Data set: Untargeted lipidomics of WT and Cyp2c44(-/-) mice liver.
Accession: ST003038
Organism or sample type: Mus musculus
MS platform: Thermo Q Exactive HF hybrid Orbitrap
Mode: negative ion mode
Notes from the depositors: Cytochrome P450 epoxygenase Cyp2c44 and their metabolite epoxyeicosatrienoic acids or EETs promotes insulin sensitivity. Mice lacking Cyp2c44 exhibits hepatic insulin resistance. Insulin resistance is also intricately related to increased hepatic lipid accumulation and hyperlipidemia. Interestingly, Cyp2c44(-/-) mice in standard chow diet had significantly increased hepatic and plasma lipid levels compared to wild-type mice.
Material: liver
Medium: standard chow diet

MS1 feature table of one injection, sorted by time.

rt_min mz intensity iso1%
1.64 619.3339 3.9e5 -
1.64 271.1554 2.9e5 -
1.64 691.3555 2.3e5 -
1.66 535.2768 9.7e5 31
1.66 359.2083 7.0e5 -
1.66 467.2074 4.3e5 -
1.66 361.2240 4.0e5 -
1.66 243.1603 3.9e5 -
1.66 635.3289 3.7e5 -
1.66 347.2078 3.7e5 -
1.66 339.1822 3.3e5 -
1.66 601.3239 3.3e5 -
1.66 493.3012 3.2e5 -
1.66 367.1771 3.1e5 -
1.66 549.3281 2.8e5 -
1.66 605.3545 2.8e5 -
1.66 437.1597 2.5e5 -
1.66 645.3485 2.4e5 -
1.67 443.2294 9.5e5 -
1.67 399.2033 9.0e5 24
1.67 579.3026 7.8e5 -
1.67 389.1980 6.7e5 -
1.67 455.2292 5.1e5 -
1.67 457.2452 5.0e5 -
1.67 283.1556 4.8e5 -
1.67 411.2033 4.8e5 -
1.67 227.1293 4.6e5 -
1.67 297.1717 3.4e5 -
1.67 327.1823 3.3e5 -
1.67 215.1291 3.3e5 -
1.67 381.1929 3.1e5 -
1.67 423.1438 3.0e5 -
1.67 469.2439 2.7e5 -
1.67 251.1292 2.7e5 -
1.67 653.3415 2.6e5 -
1.67 553.2875 2.3e5 -
1.67 405.2505 2.0e5 -
1.67 562.2942 2.0e5 -
1.70 489.2709 1.3e6 31
1.70 563.3077 8.1e5 31
1.70 397.1875 7.4e5 -
1.70 269.1398 5.7e5 -
1.70 501.2706 5.7e5 -
1.70 543.2628 5.7e5 -
1.70 239.1293 5.6e5 -
1.70 503.2861 5.4e5 -
1.70 607.2980 5.4e5 -
1.70 459.2610 5.4e5 -
1.70 417.2502 5.2e5 -
1.70 515.2682 5.1e5 -
1.70 285.1713 5.0e5 -
1.70 461.2766 4.5e5 -
1.70 593.2818 4.1e5 -
1.70 255.1606 3.7e5 -
1.70 287.1870 3.5e5 -
1.70 453.2135 3.2e5 -
1.70 517.3008 3.0e5 -
1.70 501.1610 2.8e5 -
1.70 421.1636 2.6e5 -
1.70 625.3453 2.6e5 -
1.70 393.1688 2.5e5 -
1.70 453.1916 2.5e5 -
1.70 525.2501 2.4e5 -
1.70 446.2490 2.4e5 -
1.70 353.1982 2.2e5 -
1.70 550.2955 2.0e5 -
1.72 401.2189 8.7e5 -
1.72 465.1976 6.9e5 -
1.72 403.2344 5.4e5 -
1.72 545.2966 4.6e5 -
1.72 471.2602 3.9e5 -
1.72 637.3447 3.8e5 -
1.72 621.3494 3.3e5 -
1.72 419.2657 3.2e5 -
1.72 529.3016 2.9e5 -
1.72 475.2918 2.7e5 -
1.72 425.2191 2.6e5 -
1.72 365.1979 2.5e5 -
1.72 329.1980 2.2e5 -
1.72 552.2689 2.2e5 -
1.72 497.2387 2.1e5 -
1.72 416.2382 1.8e5 -
1.73 241.1449 7.8e5 -
1.73 547.3127 6.2e5 -
1.73 315.1820 6.1e5 -
1.73 313.1205 5.0e5 -
1.73 427.2344 4.2e5 -
1.73 231.9321 2.2e5 -
1.75 323.1511 4.3e5 -
1.75 381.1332 4.3e5 -
1.75 408.1520 3.7e5 -
1.75 345.2292 3.1e5 -
1.75 527.2671 2.4e5 -
1.75 317.1978 1.7e5 -
1.77 498.2910 1.2e6 36
1.77 413.2190 9.4e5 22
1.77 343.2135 4.9e5 -
1.77 341.1979 4.3e5 -
1.77 439.1755 3.7e5 -
1.77 466.1936 3.1e5 -
1.77 451.2117 2.5e5 -
1.77 481.1865 2.1e5 -
1.77 508.2045 2.1e5 -
1.77 522.2206 1.7e5 -
1.79 253.1450 5.6e5 -
1.79 360.1759 2.7e5 -
1.79 221.1188 2.2e5 -
1.79 492.2097 2.1e5 -
1.79 403.2712 1.7e5 -
1.79 506.2252 1.6e5 -
1.79 536.2363 1.5e5 -
1.79 707.3506 1.3e5 -
1.81 335.1276 5.0e5 -
1.81 473.2761 4.2e5 -
1.81 383.2087 3.9e5 -
1.81 524.2364 2.2e5 -
1.81 498.2213 1.9e5 -
1.81 508.2406 1.8e5 -
1.81 511.2550 1.7e5 -
1.81 645.3504 1.4e5 -
1.83 337.1672 3.8e5 -
1.83 531.3177 2.4e5 -
1.83 531.2988 2.2e5 -
1.83 556.2632 1.4e5 -
1.85 329.2344 6.9e5 22
1.85 482.2251 2.3e5 -
1.85 455.2073 1.9e5 -
1.87 415.2159 3.8e5 -
1.87 493.1882 3.3e5 -
1.87 472.2626 1.8e5 -
1.87 596.2957 1.6e5 -
1.87 389.2558 1.3e5 -
1.89 241.1451 9.0e5 -
1.89 325.2031 5.7e5 -
1.89 311.1876 4.1e5 -
1.89 226.9666 2.8e5 -
1.89 267.1607 1.6e5 -
1.89 490.2305 1.2e5 -
1.89 634.3134 1.0e5 -
1.91 439.2346 5.7e5 -
1.91 497.2928 5.7e5 -
1.91 213.1501 4.1e5 -
1.91 533.2970 2.7e5 -
1.91 513.2489 1.6e5 -
1.93 271.1920 6.4e5 -
1.93 269.1763 5.4e5 -
1.93 313.2033 4.3e5 -
1.93 553.2493 3.0e5 -
1.93 275.1505 1.5e5 -
1.93 639.3234 1.4e5 -
1.93 576.2709 1.4e5 -
1.93 337.2034 1.3e5 -
1.93 566.2846 1.3e5 -
1.93 636.3283 1.1e5 -
1.95 272.9595 1.3e6 26
1.95 501.3246 8.5e5 36
1.95 349.2032 2.4e5 -
1.95 453.1737 1.7e5 -
1.95 287.1872 1.5e5 -
1.95 340.9474 1.3e5 -
1.95 477.3073 1.3e5 -
1.97 369.1565 1.3e6 -
1.97 373.2241 5.6e5 -
1.97 363.1945 2.0e5 -
1.97 377.1378 1.7e5 -
1.97 386.9406 1.6e5 -
1.97 404.1568 1.3e5 -
1.97 476.2505 1.3e5 -
1.99 447.1888 3.9e5 -
1.99 207.1031 2.4e5 -
1.99 377.1979 2.0e5 -
2.01 253.1451 1.1e6 -
2.01 377.2343 1.1e6 24
2.01 353.2345 8.6e5 -
2.01 285.2079 7.6e5 -
2.01 391.2137 7.5e5 -
2.01 281.1766 7.2e5 -
2.01 383.2451 5.2e5 -
2.01 537.2554 4.7e5 -
2.01 399.2398 4.6e5 -
2.01 355.2138 4.4e5 -
2.01 457.2820 4.2e5 -
2.01 309.2083 4.1e5 -
2.01 451.1754 4.0e5 -
2.01 485.2759 3.7e5 -
2.01 455.2658 3.5e5 -
2.01 381.2294 3.4e5 -
2.01 351.2189 3.3e5 -
2.01 423.2033 3.2e5 -
2.01 469.2813 3.2e5 -
2.01 339.2187 3.0e5 -
2.01 559.3125 3.0e5 -
2.01 411.2398 2.9e5 -
2.01 513.3066 2.9e5 -
2.01 431.2658 2.9e5 -
2.01 425.2556 2.7e5 -
2.01 301.2032 2.6e5 -
2.01 441.2502 2.6e5 -
2.01 527.2859 2.5e5 -
2.01 573.3283 2.5e5 -
